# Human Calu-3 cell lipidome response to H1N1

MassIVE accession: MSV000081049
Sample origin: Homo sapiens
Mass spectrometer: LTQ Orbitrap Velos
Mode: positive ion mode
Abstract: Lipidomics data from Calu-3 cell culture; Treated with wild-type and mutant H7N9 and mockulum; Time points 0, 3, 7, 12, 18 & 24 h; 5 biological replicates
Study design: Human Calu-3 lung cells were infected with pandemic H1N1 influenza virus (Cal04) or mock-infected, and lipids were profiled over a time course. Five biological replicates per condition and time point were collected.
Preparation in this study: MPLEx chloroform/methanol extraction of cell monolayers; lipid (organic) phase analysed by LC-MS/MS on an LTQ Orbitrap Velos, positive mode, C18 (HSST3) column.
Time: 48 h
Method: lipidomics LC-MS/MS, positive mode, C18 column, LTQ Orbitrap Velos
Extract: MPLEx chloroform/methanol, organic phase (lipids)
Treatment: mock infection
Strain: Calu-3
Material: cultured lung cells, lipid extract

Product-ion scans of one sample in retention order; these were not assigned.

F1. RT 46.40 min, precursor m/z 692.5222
strong (>30%): 184.1053
medium (5-30%): 185.0428 468.5121
weak (<5%): 186.1052 389.2579 482.4549 491.4369 497.5436 505.9567 547.3923 569.6460 618.1404 629.5361 633.5308 649.4742 675.0097

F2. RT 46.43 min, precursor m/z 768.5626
strong (>30%): 184.1264
medium (5-30%): 185.1065 504.2555 558.6613 606.3672 670.5485 709.5094 750.6212
weak (<5%): 186.0210 188.0054 216.2032 316.9905 362.2784 416.4264 420.9330 469.4826 501.2830 508.7315 522.6462 524.4867 585.6521 619.6344 627.7247 636.4541 659.4093 680.4218 751.5717

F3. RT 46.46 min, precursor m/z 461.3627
strong (>30%): 141.0616 155.0901 289.0677 303.1267
medium (5-30%): 85.0874 99.0719 149.0164 302.2675 307.1428 321.2064
weak (<5%): 83.0730

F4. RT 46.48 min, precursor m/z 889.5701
strong (>30%): 629.5396
medium (5-30%): 342.2933 343.3393 627.6071 628.6433 630.1467 813.5688 833.7880 871.6095
weak (<5%): 192.1369 287.1426 309.3375 353.1723 504.4505 525.1947 560.0980 584.5698 647.5146 686.9988 699.2903 730.7899 731.4750 736.3046 770.5730 831.4708 855.2950 872.5527 873.5505

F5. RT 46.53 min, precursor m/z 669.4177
strong (>30%): 611.4456 613.4730 651.5322
medium (5-30%): 323.3818 373.3565 387.4760 409.3586 412.1994 415.5055 418.3786 423.4523 429.3316 455.4480 468.5459 499.3513 537.6271 544.7074 557.3261 571.8589 592.1872 599.2936 608.4834 609.2614 610.3455 612.5867 626.5407 631.8770 633.5378

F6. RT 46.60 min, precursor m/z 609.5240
strong (>30%): 137.0479 259.2557 269.2703 279.3101 305.3031 517.5807 535.6027 591.6249
medium (5-30%): 173.0867 177.1111 185.2397 191.2402 221.1749 233.1870 247.1993 303.1279 311.1839 325.3735 353.3248 383.4380 425.3334 439.2805 465.5317 507.4055 522.6949 565.3809 573.8765 592.5011

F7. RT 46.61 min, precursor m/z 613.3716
strong (>30%): 500.2433 501.2460
medium (5-30%): 444.1808 445.1839 499.2408 557.3085
weak (<5%): 388.1181 443.1772 556.3060 613.3726

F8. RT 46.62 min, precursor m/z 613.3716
strong (>30%): 557.3519
medium (5-30%): 501.4187 556.3842
weak (<5%): 492.5687 500.2891 555.4039 595.3936

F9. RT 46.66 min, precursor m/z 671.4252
strong (>30%): 184.1131 349.1736 375.2238 417.1061 503.2689 536.5284 611.8545 612.8906 613.5397 654.4572 662.6030
medium (5-30%): 327.2796 333.2148 353.1737 356.2376 431.2641 493.6726 516.6705 553.7976 565.4065 593.6024 608.8272 615.4180 616.9054 626.3845 635.3723 652.5300 653.7736

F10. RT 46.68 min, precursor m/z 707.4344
strong (>30%): 184.0730
medium (5-30%): 97.0760 185.0766 186.0774
weak (<5%): 98.9841 104.1079 124.9997 187.0806 627.5004

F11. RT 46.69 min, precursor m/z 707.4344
strong (>30%): 184.0394 185.0454
medium (5-30%): 186.1156 535.4854 689.6125 690.5906
weak (<5%): 187.0023 234.2652 269.1262 327.4076 357.2073 423.2386 437.4613 449.3328 452.4479 481.5103 483.3753 511.8766 524.6426 527.5389 607.2986 609.4930 610.6746 627.5671 629.4512 647.6045 661.6417 691.5376

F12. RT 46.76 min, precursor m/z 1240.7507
strong (>30%): 949.6006
medium (5-30%): 490.3073 614.7678 627.6539 643.4484 689.4101 728.5243 768.2825 773.6334 848.5831 954.3807 980.6296 1028.0707 1095.2233 1108.6277 1114.8973 1118.7214 1223.2349 1224.8281 1225.7782
weak (<5%): 692.5765 1011.7283 1022.5513 1048.7231 1109.8285 1164.8494 1181.9731 1222.1215

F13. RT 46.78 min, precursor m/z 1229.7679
strong (>30%): 575.4716 785.8044 931.3502 950.7654 963.6414 1026.5437 1156.6682 1158.4923 1165.6726 1211.8511
medium (5-30%): 302.3486 336.1830 540.7074 551.4922 618.2122 764.8286 835.8538 891.5503 1005.5337 1194.0048 1210.9280

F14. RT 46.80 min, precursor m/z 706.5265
strong (>30%): 184.0416
medium (5-30%): 185.0367 186.1451 706.5305
weak (<5%): 166.0885 285.1738 458.4488 459.2965 478.9021 482.5859 495.3788 526.5681 608.3872 687.9287 688.5918 689.6724 703.1885

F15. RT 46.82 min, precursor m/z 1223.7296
strong (>30%): 499.3021 500.3407 611.5260 612.4744 613.6040
medium (5-30%): 420.1848 501.3931 555.3746 556.4895 675.5394 746.0593 863.5253 914.6716 933.3895 1205.9102 1207.1523 1216.4196
weak (<5%): 365.1089 410.3459 464.0829 662.3802 1091.5066 1190.8245

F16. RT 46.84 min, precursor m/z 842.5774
strong (>30%): 264.1912 301.1258 372.0421 504.8967 576.6841 579.3389 680.4154 740.3151 763.7294 805.4731 812.7144
medium (5-30%): 194.8324 210.1790 460.0083 511.6574 582.5670 608.2289

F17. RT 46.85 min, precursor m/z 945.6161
strong (>30%): 363.2219 641.1766 703.4910 927.6307 945.6294
medium (5-30%): 261.8666 306.3321 319.1511 319.9186 335.3119 362.3887 470.6744 525.2864 591.5151 592.6161 604.2463 621.3353 627.7872 629.6571 639.8623 685.3972 783.5081 834.9692 874.7269 887.4337 901.7823 926.8430 928.4852

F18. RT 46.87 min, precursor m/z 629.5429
strong (>30%): 341.3217 342.3270 343.2937
medium (5-30%): 265.2967 291.3091 345.2747 347.3117
weak (<5%): 149.1228 163.2061 165.1328 171.2192 173.1095 177.1108 199.2001 201.2245 259.2276 287.1987 289.1563 301.2459 321.2861 326.3601 329.2964 339.3997 344.3319 363.2419 555.5978 573.4838 611.6280

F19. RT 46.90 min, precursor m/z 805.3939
strong (>30%): 184.0729
medium (5-30%): 116.9679 124.9998 185.0767 195.0356
weak (<5%): 98.9841

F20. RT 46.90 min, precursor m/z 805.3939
strong (>30%): 184.1384 666.6311 752.0984 763.6417
medium (5-30%): 226.1634 459.4969 593.9439 692.1016 698.0697

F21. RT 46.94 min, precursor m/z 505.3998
strong (>30%): 487.5472
medium (5-30%): 169.1469 209.0539 237.1522 248.0724 280.9301 307.3450 400.1154 412.0260 417.1236 441.3677 488.2167
weak (<5%): 357.2192

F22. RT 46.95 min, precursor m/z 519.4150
strong (>30%): 124.9697 185.2359 239.1721 264.3195 290.1696 351.8157 362.1041 412.2266 413.3095 437.4436 497.7662 501.3867 504.2589
medium (5-30%): 284.1719 452.2325

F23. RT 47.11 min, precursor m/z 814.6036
strong (>30%): 184.1011 531.2581 596.4197 597.6309 716.4996 756.2738 796.8187
medium (5-30%): 219.2643 271.1887 335.0974 392.2524 416.9908 439.2195 473.9674 475.0066 501.1963 505.0604 535.0048 578.6084 586.3430 589.2435 618.3992 682.8665 758.8284 768.9022 787.2438 797.6465 807.4054

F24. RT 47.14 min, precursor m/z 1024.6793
strong (>30%): 1006.7037
medium (5-30%): 520.6618 683.7323 701.7057 795.5007 844.7230 862.7153 966.8115 1007.3928
weak (<5%): 298.2086 486.2346 487.3723 521.8201 625.4086 680.7482 700.6925 764.5214 783.7992 845.6656 875.3401 904.6462 930.6376 964.8164 978.8983 980.2200 988.4484 992.6949 1008.1066

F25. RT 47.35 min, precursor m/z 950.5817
strong (>30%): 349.1585 690.4600
medium (5-30%): 95.0846 184.0728 350.1613 367.1713 368.1611 369.2098 390.0679 689.4517
weak (<5%): 103.1022 105.8816 109.0688 129.1107 162.0859 347.0229 374.8897 379.8292 388.8405 395.8061 456.8863 639.6773 656.5043 684.7648 848.2121

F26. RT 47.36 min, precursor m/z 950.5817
strong (>30%): 690.4774
medium (5-30%): 689.4146 691.3689 932.5806
weak (<5%): 303.0948 369.2268 390.1121 531.1254 592.9618 612.5318 647.0110 685.4963 686.6257 692.3606 707.6536 708.7119 709.5642 712.3928 756.6876 773.7443 788.4247 852.6924 890.7585 892.6453 914.4500 918.6492 931.7841 933.6766

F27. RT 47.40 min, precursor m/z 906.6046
strong (>30%): 287.0553 355.2072 429.2283 603.5753 623.4640 625.5811 779.5345 847.8918 848.7081 871.4078 888.7056
medium (5-30%): 282.9392 306.1207 310.0753 340.8962 491.4706 585.4333 587.5232 629.8507 648.0383 650.5344 652.7220 678.5353 711.5992 734.7123 748.8036 761.7705 889.6506

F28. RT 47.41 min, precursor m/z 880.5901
strong (>30%): 793.5637 862.6240
medium (5-30%): 207.9241 447.0374 476.4297 530.9896 597.7043 609.8141 695.7747 706.7858 767.5432 776.9747 779.4641 781.4014 794.6986 820.5736 821.6642 828.5907 834.7358 838.1705 848.8643 850.7959 863.7694 864.5991 875.6881
weak (<5%): 184.2328 352.8615 861.7556

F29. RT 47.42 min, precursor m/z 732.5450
strong (>30%): 184.0303 185.0691
medium (5-30%): 186.0982 715.7896
weak (<5%): 150.0717 195.1453 196.2487 271.0524 379.3781 429.1949 431.7749 477.4819 480.5112 496.5185 497.4238 515.3608 540.5569 550.5425 587.7778 589.2603 603.7693 676.5017 698.7073 703.5337 711.1113 714.3917 717.4396 719.3470

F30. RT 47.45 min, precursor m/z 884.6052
strong (>30%): 884.6064
medium (5-30%): 184.0729 722.5524
weak (<5%): 365.1041 723.5576

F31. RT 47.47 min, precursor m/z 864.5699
strong (>30%): 283.1926 609.5963 665.6333 702.9458 761.4232 766.6768 779.6255 805.5844 806.6477 846.6801
medium (5-30%): 184.0822 504.4871 539.5395 570.4421 582.3650 600.4702 603.6854 604.6674 624.4225 646.7416 647.4806 678.6570 679.8096 681.4261 684.6349 692.3246 723.7714 788.3481

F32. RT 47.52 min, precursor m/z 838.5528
strong (>30%): 718.3639 720.2882 779.2463 820.7279
medium (5-30%): 183.9869 365.2106 385.1841 472.7405 549.3898 558.4023 570.1964 593.3184 610.3701 613.6708 653.8076 658.1598 669.3951 684.1038 738.5282 754.5674 778.3982 780.3400 802.5491 807.2312 811.4725 819.7900 821.3820 823.4004

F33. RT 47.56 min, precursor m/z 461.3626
strong (>30%): 141.1567 289.1886 303.1962 307.2214
medium (5-30%): 85.1018 97.1255 137.1655 155.1237 163.1217 321.1541 419.3697
weak (<5%): 149.0306 302.2278 376.4209 401.4270 444.0519

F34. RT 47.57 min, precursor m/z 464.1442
strong (>30%): 149.0445 343.0148 361.0258
medium (5-30%): 106.8868 151.0414 225.0425 326.9751 341.0173 342.0170 347.8965 359.0266 360.0264
weak (<5%): 151.1663 227.0364 335.0297 381.3059 393.0699

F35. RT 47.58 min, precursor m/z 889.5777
strong (>30%): 627.5123 628.7395 629.6525 871.5146
medium (5-30%): 299.0985 342.3796 531.4529 554.1748 562.7104 581.4527 604.4868 605.9998 607.4186 610.6429 619.5180 647.5762 689.5419 727.5187 754.2361 794.9991 797.5055 802.4629 813.5270 829.8879 830.6401 831.5657 844.5786 857.5928

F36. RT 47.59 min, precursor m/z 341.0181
strong (>30%): 324.9862 341.0175
weak (<5%): 91.0575 95.0857 326.9641

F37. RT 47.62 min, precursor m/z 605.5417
strong (>30%): 265.2189 266.2086 313.3232 314.2847 315.2717 341.3799
medium (5-30%): 135.1471 248.1996 268.2860 273.2806 274.1968 293.2996 320.3742 321.3045 322.3546 323.3175 339.4130 340.3678 342.3510 531.6338 549.3858
weak (<5%): 136.1157 178.1649 249.2129 291.2773 312.3809 369.3461 530.6605

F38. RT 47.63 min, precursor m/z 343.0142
strong (>30%): 326.9838 343.0150
medium (5-30%): 325.9864
weak (<5%): 91.0572 328.9570

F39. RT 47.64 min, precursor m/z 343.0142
strong (>30%): 327.0176
medium (5-30%): 255.1173 259.0910 325.9871 328.1543
weak (<5%): 329.0458

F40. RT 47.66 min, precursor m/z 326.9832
strong (>30%): 326.9840
weak (<5%): 310.9625 311.9591

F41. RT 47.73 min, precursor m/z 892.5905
strong (>30%): 464.4272 521.2452 562.6187 564.3428 565.6172 582.3110 610.5209 614.2424 707.6672 709.5042 821.7491 833.8308 836.6356 874.5525 875.5288
medium (5-30%): 307.0925 367.3239 385.3516 420.8743 548.5076 581.2208 591.5470 651.6409 674.4071 698.9613 722.4147 794.7122 832.6560

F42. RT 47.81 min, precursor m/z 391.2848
strong (>30%): 113.0892 149.0382 279.1293
medium (5-30%): 166.8807 261.1909 373.4186
weak (<5%): 167.8374 193.1817 195.2197 211.1486 223.2349 227.0058 233.8649 237.2244 275.0540 295.3682 299.3265 301.1496 341.3433 357.3723 363.1683 374.2552

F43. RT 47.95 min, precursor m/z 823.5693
strong (>30%): 184.0731
medium (5-30%): 91.9662 102.1407 185.0765 188.8553 194.7809 194.7936 226.1708 267.0300 271.9894 342.0045 576.0594 751.1772

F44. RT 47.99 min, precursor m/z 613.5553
strong (>30%): 281.1913 557.3272
medium (5-30%): 127.0903 135.0957 141.1204 155.1801 165.1151 205.0485 211.1062 222.9579 225.2871 259.2792 297.3677 299.3304 335.9083 339.1401 357.2081 371.2325 501.6943 551.3817 596.0087
weak (<5%): 183.0733 191.0924 203.1846 213.1418 327.2354 331.3721 592.2960

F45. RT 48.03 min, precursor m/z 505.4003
strong (>30%): 264.2544 305.1666 420.4499 429.4468 487.5797 488.4813 489.2382 496.3612
medium (5-30%): 194.2217 231.2521 235.0807 252.1326 279.3447 425.3431 445.4374

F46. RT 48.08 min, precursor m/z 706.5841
strong (>30%): 184.0730 185.0767
medium (5-30%): 186.0774
weak (<5%): 124.9998 187.0810

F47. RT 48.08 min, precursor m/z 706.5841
strong (>30%): 184.0192 185.0300 186.0450
medium (5-30%): 688.6602
weak (<5%): 187.1633

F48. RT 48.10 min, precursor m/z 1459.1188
strong (>30%): 703.6230 756.5791 939.6141
medium (5-30%): 770.6594
weak (<5%): 685.6955 717.7571 754.4951 755.7054 757.3873 859.7001 880.5665 886.5734 937.5986 940.4332 1400.2075

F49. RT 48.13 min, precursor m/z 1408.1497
strong (>30%): 703.6110 704.6053 886.6588 887.6489
medium (5-30%): 705.5897 888.6311
weak (<5%): 367.1932 685.6129 686.6581 717.5895 718.5979 719.6727 807.7772

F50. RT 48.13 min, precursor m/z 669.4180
strong (>30%): 613.2410
medium (5-30%): 557.2907 614.3629 651.5117 662.3492
weak (<5%): 175.8283 187.1118 199.1310 202.9745 323.2254 348.3023 357.7014 369.1530 396.8826 527.7712 531.5438 545.6893 558.2808 593.3691

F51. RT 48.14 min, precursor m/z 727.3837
strong (>30%): 146.9816 543.4926 544.4963
medium (5-30%): 184.0733 503.5037 542.4902
weak (<5%): 94.8859 99.0209 135.1169 143.0195 147.9847 148.9863 262.3038 281.2691 292.1098 357.9072 450.1908 504.4993 525.9299 584.8004 667.4847 668.4880
